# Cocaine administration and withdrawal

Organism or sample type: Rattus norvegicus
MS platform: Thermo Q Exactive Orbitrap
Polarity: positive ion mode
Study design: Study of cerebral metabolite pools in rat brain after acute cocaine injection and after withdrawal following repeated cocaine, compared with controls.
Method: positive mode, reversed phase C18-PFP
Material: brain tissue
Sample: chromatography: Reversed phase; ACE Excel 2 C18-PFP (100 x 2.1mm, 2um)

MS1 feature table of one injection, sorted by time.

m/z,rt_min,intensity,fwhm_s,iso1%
694.7,5.63,3.3e4,4,-
887.6,5.63,3.3e4,2,-
648.6,5.64,1.2e5,3,-
344.3,5.64,7.0e4,3,-
345.2,5.64,5.3e4,4,-
798.9,5.64,4.7e4,7,-
363.2,5.64,4.7e4,3,-
565.3,5.64,4.5e4,2,-
352.3,5.64,4.3e4,2,-
571.3,5.64,4.1e4,3,-
575.4,5.64,3.8e4,4,-
888.8,5.64,3.4e4,9,-
573.3,5.64,3.4e4,3,-
670.9,5.65,1.1e5,3,-
342.3,5.65,5.5e4,3,-
881.6,5.65,5.2e4,5,-
709.3,5.65,5.1e4,3,65
336.4,5.65,4.7e4,2,-
356.2,5.65,4.9e4,5,-
327.3,5.66,1.2e5,2,34
305.3,5.66,6.5e4,2,-
331.2,5.66,6.4e4,2,-
359.3,5.66,5.4e4,3,-
371.4,5.66,3.9e4,4,-
361.2,5.66,3.6e4,3,-
367.3,5.66,3.6e4,5,-
851.7,5.66,3.3e4,5,-
890.2,5.67,3.9e4,5,72
452.8,5.68,4.1e4,3,-
781.7,5.68,3.3e4,7,-
357.2,5.69,1.0e5,2,-
733.7,5.69,6.8e4,3,-
339.3,5.69,4.2e4,3,-
538.2,5.70,1.1e5,3,39
337.3,5.70,7.7e4,2,28
114.2,5.70,7.1e4,28,-
613.6,5.70,6.4e4,5,-
825.6,5.70,6.0e4,3,-
915.8,5.70,4.8e4,3,84
476.6,5.70,4.5e4,5,-
389.3,5.70,4.4e4,3,-
607.3,5.70,4.1e4,10,-
770.5,5.70,4.1e4,3,40
655.5,5.70,4.0e4,7,-
877.5,5.70,3.7e4,9,-
626.3,5.70,3.7e4,6,-
366.3,5.70,3.5e4,3,-
521.6,5.70,3.1e4,7,-
353.4,5.70,9.6e4,2,-
614.4,5.70,9.3e4,4,50
315.1,5.70,8.6e4,2,-
331.3,5.70,6.5e4,2,-
846.7,5.70,5.6e4,3,-
716.4,5.70,4.4e4,3,67
298.2,5.70,4.3e4,3,-
591.5,5.70,4.1e4,7,-
540.3,5.70,3.8e4,6,-
516.3,5.70,3.8e4,3,-
627.5,5.70,3.6e4,3,61
664.4,5.70,3.5e4,9,-
541.4,5.70,3.3e4,7,-
802.6,5.70,3.2e4,5,-
561.5,5.70,3.2e4,6,-
624.5,5.70,3.2e4,3,-
584.3,5.70,3.1e4,3,-
548.1,5.71,6.9e4,1,45
748.5,5.71,3.8e4,6,73
824.6,5.72,6.6e4,6,-
369.4,5.72,6.0e4,4,-
372.3,5.73,5.3e4,3,-
720.5,5.73,3.1e4,6,-
721.3,5.74,1.5e5,2,29
369.9,5.74,1.3e5,2,-
381.4,5.74,6.7e4,3,-
205.1,5.74,6.1e4,28,-
361.2,5.74,5.3e4,3,-
160.4,5.75,4.6e4,6,-
308.2,5.75,4.5e4,3,-
449.4,5.75,4.1e4,10,-
440.2,5.75,3.6e4,3,-
808.9,5.75,3.7e4,4,82
820.9,5.76,3.4e4,4,-
830.8,5.76,3.3e4,3,-
315.1,5.77,9.4e4,2,24
324.2,5.77,5.0e4,2,-
242.9,5.77,3.2e4,10,-
329.3,5.77,3.1e4,4,-
810.1,5.78,3.3e4,4,-
332.1,5.78,7.6e4,2,29
96.6,5.81,7.8e4,4,-
716.4,5.82,8.5e4,4,69
598.6,5.82,7.5e4,3,47
375.0,5.82,6.3e4,3,-
638.5,5.82,5.9e4,3,46
466.4,5.82,4.9e4,2,-
600.5,5.82,4.5e4,4,-
758.5,5.82,3.9e4,5,72
527.5,5.82,3.4e4,10,-
601.6,5.82,3.4e4,7,-
671.5,5.82,3.3e4,4,-
386.1,5.82,3.2e4,4,-
597.9,5.82,3.1e4,5,-
806.8,5.83,5.6e4,7,79
284.4,5.83,4.8e4,3,-
365.2,5.83,4.0e4,2,-
556.3,5.83,4.0e4,4,-
405.7,5.83,1.4e5,2,-
416.8,5.83,1.3e5,2,-
815.7,5.83,7.3e4,3,57
607.5,5.83,6.1e4,8,-
876.6,5.83,5.5e4,8,-
794.0,5.83,4.2e4,3,-
355.2,5.83,3.7e4,3,-
350.2,5.83,3.6e4,3,-
782.5,5.83,3.2e4,5,-
632.2,5.84,1.1e5,3,64
850.5,5.84,4.1e4,8,-
602.2,5.84,3.2e4,3,-
631.5,5.85,6.9e4,4,-
492.7,5.85,6.0e4,2,38
848.6,5.85,5.3e4,7,61
372.2,5.85,4.7e4,4,-
783.6,5.85,4.3e4,4,-
593.4,5.85,4.3e4,4,-
582.2,5.85,4.3e4,7,47
887.3,5.85,3.9e4,3,-
191.2,5.85,3.7e4,22,-
696.4,5.85,3.4e4,4,-
289.0,5.85,3.2e4,4,-
609.3,5.86,1.4e5,4,58
784.4,5.86,1.3e5,2,44
167.1,5.86,1.2e5,5,17
796.5,5.86,9.5e4,2,63
780.4,5.86,9.2e4,4,66
836.7,5.86,9.1e4,2,45
619.4,5.86,8.7e4,2,-
283.1,5.86,8.4e4,3,-
870.5,5.86,8.0e4,2,46
492.1,5.86,7.8e4,4,-
629.3,5.86,7.1e4,2,45
603.4,5.86,6.5e4,3,-
709.5,5.86,6.1e4,2,41
881.8,5.86,5.8e4,5,59
847.8,5.86,5.8e4,3,-
613.4,5.86,5.2e4,3,-
825.5,5.86,5.1e4,4,-
864.5,5.86,4.7e4,3,-
618.4,5.86,4.7e4,3,-
933.8,5.86,4.7e4,3,-
621.3,5.86,4.6e4,2,-
591.4,5.86,4.4e4,6,60
637.5,5.86,4.3e4,5,-
623.4,5.86,4.3e4,4,56
834.9,5.86,4.3e4,6,-
327.4,5.86,4.3e4,4,-
787.5,5.86,4.2e4,4,66
727.7,5.86,4.1e4,2,-
478.2,5.86,4.1e4,4,-
884.9,5.86,4.1e4,3,-
862.6,5.86,4.0e4,4,-
832.7,5.86,3.9e4,7,-
724.6,5.86,3.9e4,3,-
373.2,5.86,3.8e4,4,-
872.7,5.86,3.8e4,3,67
897.5,5.86,3.7e4,4,60
581.3,5.86,3.7e4,3,-
885.9,5.86,3.7e4,3,-
863.7,5.86,3.7e4,5,-
445.2,5.86,3.6e4,3,-
851.5,5.86,3.6e4,7,69
518.4,5.86,3.6e4,3,-
622.2,5.86,3.5e4,3,-
688.4,5.86,3.5e4,3,-
770.5,5.86,3.5e4,6,-
896.5,5.86,3.5e4,4,-
808.7,5.86,3.4e4,3,-
537.3,5.86,3.4e4,6,-
831.5,5.86,3.3e4,3,-
729.3,5.86,3.2e4,3,-
650.6,5.86,3.2e4,4,-
651.6,5.86,3.1e4,2,-
627.2,5.86,6.7e4,4,54
371.1,5.87,1.0e5,4,-
390.4,5.87,5.0e4,3,-
160.3,5.87,3.5e4,8,-
874.6,5.87,3.4e4,6,-
750.8,5.88,4.3e4,4,62
740.9,5.88,4.3e4,2,-
737.5,5.88,4.1e4,4,-
387.3,5.88,3.6e4,4,-
358.5,5.89,4.0e4,3,-
682.4,5.89,3.5e4,6,-
268.7,5.89,3.8e4,18,-
775.6,5.89,3.2e4,7,-
288.4,5.91,4.7e4,5,-
282.8,5.92,4.9e4,3,-
274.3,5.92,3.3e4,9,-
96.9,5.94,1.1e5,3,-
882.5,5.94,1.0e5,3,47
774.6,5.94,5.3e4,4,-
96.1,5.94,3.3e4,8,-
409.1,5.95,9.2e4,3,-
681.5,5.95,4.1e4,3,-
509.5,5.95,3.8e4,3,-
459.3,5.95,3.6e4,6,-
858.7,5.95,3.2e4,3,-
711.8,5.95,3.1e4,3,-
454.9,5.95,9.2e4,4,-
800.7,5.95,8.7e4,3,-
409.5,5.95,7.7e4,3,-
495.3,5.95,7.1e4,3,-
496.0,5.95,6.6e4,3,-
873.5,5.95,5.7e4,3,56
510.3,5.95,5.2e4,4,53
485.2,5.95,5.1e4,3,-
829.5,5.95,4.8e4,2,68
497.0,5.95,4.8e4,4,-
794.0,5.95,3.7e4,3,-
823.9,5.95,3.7e4,2,-
408.3,5.95,3.4e4,5,-
879.9,5.95,3.3e4,2,-
904.6,5.95,3.2e4,2,-
864.5,5.95,3.1e4,2,53
603.5,5.96,1.3e5,3,59
184.5,5.96,8.0e4,3,-
674.3,5.96,5.9e4,2,27
885.4,5.96,5.9e4,2,-
612.3,5.96,5.4e4,5,-
889.3,5.96,4.9e4,1,-
821.2,5.96,4.7e4,3,-
831.5,5.96,4.6e4,3,-
996.8,5.96,4.6e4,1,-
793.3,5.96,4.5e4,2,-
822.1,5.96,4.2e4,3,-
905.8,5.96,4.2e4,3,87
683.3,5.96,4.2e4,2,-
686.0,5.96,4.2e4,2,-
525.2,5.96,4.0e4,5,-
881.6,5.96,3.8e4,3,-
903.0,5.96,3.5e4,4,84
484.1,5.96,3.3e4,3,-
421.5,5.96,3.2e4,5,-
861.8,5.96,3.1e4,4,-
898.9,5.97,1.5e5,2,69
826.7,5.97,1.3e5,3,34
426.2,5.97,1.2e5,3,-
440.1,5.97,7.2e4,3,-
688.1,5.97,6.8e4,3,-
825.5,5.97,6.5e4,4,-
818.0,5.97,6.3e4,2,-
494.8,5.97,6.1e4,3,-
687.1,5.97,4.8e4,3,-
882.9,5.97,4.7e4,2,-
800.0,5.97,4.6e4,3,-
816.8,5.97,4.5e4,2,-
483.1,5.97,4.1e4,3,-
798.5,5.97,3.7e4,2,-
412.8,5.97,1.5e5,4,16
505.2,5.97,1.4e5,2,32
507.3,5.97,1.2e5,2,44
427.2,5.97,9.9e4,3,-
690.0,5.97,8.2e4,2,36
428.0,5.97,7.3e4,5,41
692.4,5.97,5.9e4,2,-
691.4,5.97,5.6e4,2,-
895.7,5.97,4.2e4,3,-
693.9,5.97,4.0e4,3,-
731.3,5.97,3.2e4,3,-
428.4,5.98,4.8e4,3,-
312.6,5.98,3.5e4,4,-
536.2,5.99,3.7e4,3,-
534.1,5.99,3.6e4,3,-
101.2,5.99,8.9e4,2,-
328.1,5.99,8.0e4,3,-
450.2,5.99,4.7e4,6,41
358.7,5.99,4.6e4,4,-
270.9,5.99,3.8e4,5,-
304.7,5.99,3.2e4,3,-
204.0,6.00,1.5e5,3,-
96.9,6.00,1.4e5,2,-
176.1,6.00,1.4e5,3,-
282.8,6.00,1.1e5,2,-
288.5,6.00,9.5e4,4,-
334.7,6.00,7.4e4,2,23
356.6,6.00,5.6e4,3,-
279.2,6.00,5.6e4,3,-
249.2,6.00,5.6e4,4,-
274.9,6.00,5.0e4,2,-
314.8,6.00,4.4e4,3,-
274.1,6.00,4.3e4,2,-
313.7,6.00,4.3e4,2,-
210.0,6.00,3.6e4,4,-
318.4,6.00,3.6e4,4,-
260.3,6.00,3.5e4,5,-
259.0,6.00,3.5e4,5,-
357.9,6.00,3.3e4,2,-
256.9,6.01,1.1e5,3,20
282.1,6.01,5.5e4,3,-
203.2,6.01,5.0e4,7,-
262.9,6.01,4.9e4,4,-
256.2,6.01,4.4e4,3,-
354.7,6.01,4.0e4,4,-
129.1,6.01,3.7e4,2,-
273.1,6.01,3.6e4,5,-
243.0,6.01,3.4e4,3,-
382.9,6.01,3.3e4,5,-
387.0,6.01,3.1e4,3,-
288.9,6.01,5.3e4,3,-
288.0,6.01,3.6e4,5,-
260.8,6.01,3.3e4,4,-
282.4,6.04,1.2e5,6,-
728.2,6.04,3.8e4,2,-
954.3,6.04,3.3e4,4,70
409.1,6.05,6.6e4,3,-
486.3,6.05,5.6e4,2,42
605.4,6.06,4.8e4,13,-
532.2,6.07,8.4e4,4,-
412.2,6.09,4.6e4,5,-
533.2,6.09,3.8e4,4,-
256.4,6.09,3.7e4,3,-
393.2,6.10,4.8e4,3,-
419.1,6.10,3.9e4,9,45
656.2,6.10,3.6e4,2,-
756.4,6.10,3.3e4,4,45
654.2,6.10,3.3e4,6,-
903.6,6.10,3.2e4,7,-
824.5,6.11,1.1e5,5,61
610.3,6.11,9.4e4,16,-
410.9,6.11,8.8e4,3,-
813.5,6.11,7.3e4,7,56
413.0,6.11,6.2e4,3,-
604.3,6.11,5.8e4,10,-
376.1,6.11,4.9e4,16,-
489.3,6.11,4.0e4,2,51
402.9,6.11,4.0e4,2,-
593.5,6.12,4.0e4,7,-
179.4,6.12,3.3e4,8,-
338.4,6.14,1.3e5,2,30
355.0,6.14,3.6e4,2,-
658.3,6.16,8.4e4,4,54
423.1,6.17,4.9e4,4,40
186.9,6.18,1.4e5,10,-
700.2,6.18,6.6e4,3,47
684.1,6.19,3.6e4,6,-
642.1,6.20,1.5e5,5,-
606.3,6.20,5.0e4,16,-
314.2,6.20,4.4e4,10,-
388.1,6.20,3.5e4,3,-
596.3,6.20,3.5e4,5,-
268.7,6.20,1.1e5,17,19
251.1,6.20,9.2e4,11,-
876.5,6.20,5.5e4,14,64
602.4,6.20,4.7e4,17,-
864.8,6.20,3.8e4,4,45
141.2,6.21,1.4e5,16,-
850.5,6.21,1.2e5,4,46
634.2,6.21,5.8e4,4,49
787.5,6.21,3.3e4,8,-
643.2,6.22,7.7e4,4,31
254.8,6.22,6.6e4,10,-
300.2,6.22,5.4e4,11,-
892.9,6.23,3.9e4,3,-
155.1,6.24,8.2e4,14,-
213.0,6.24,4.9e4,4,-
281.9,6.24,4.8e4,8,-
300.7,6.24,3.5e4,5,-
206.2,6.25,6.4e4,5,-
268.1,6.25,4.6e4,9,-
208.7,6.25,8.4e4,2,-
212.1,6.25,8.2e4,9,-
288.8,6.25,4.2e4,7,-
935.2,6.25,3.6e4,3,-
172.2,6.26,7.6e4,4,-
174.1,6.26,4.8e4,6,-
220.1,6.26,4.7e4,9,-
524.2,6.26,4.1e4,3,52
212.7,6.27,1.2e5,4,-
198.0,6.27,1.0e5,13,-
200.9,6.27,6.7e4,13,-
216.2,6.27,5.0e4,6,-
266.1,6.27,3.1e4,7,-
116.2,6.28,1.0e5,8,-
221.2,6.28,4.4e4,10,-
202.1,6.28,4.2e4,15,-
200.1,6.28,4.0e4,10,-
211.0,6.28,3.6e4,35,-
208.0,6.28,3.5e4,12,-
304.0,6.28,3.2e4,9,-
295.9,6.28,3.2e4,4,-
90.2,6.28,7.8e4,10,-
295.0,6.28,6.2e4,3,-
164.2,6.29,1.1e5,19,-
132.2,6.29,4.9e4,8,-
194.0,6.30,8.9e4,13,-
165.0,6.30,1.0e5,23,-
95.6,6.31,4.5e4,8,-
188.0,6.32,4.4e4,8,-
96.1,6.35,1.2e5,10,-
193.2,6.38,3.7e4,16,-
209.8,6.52,8.1e4,36,-
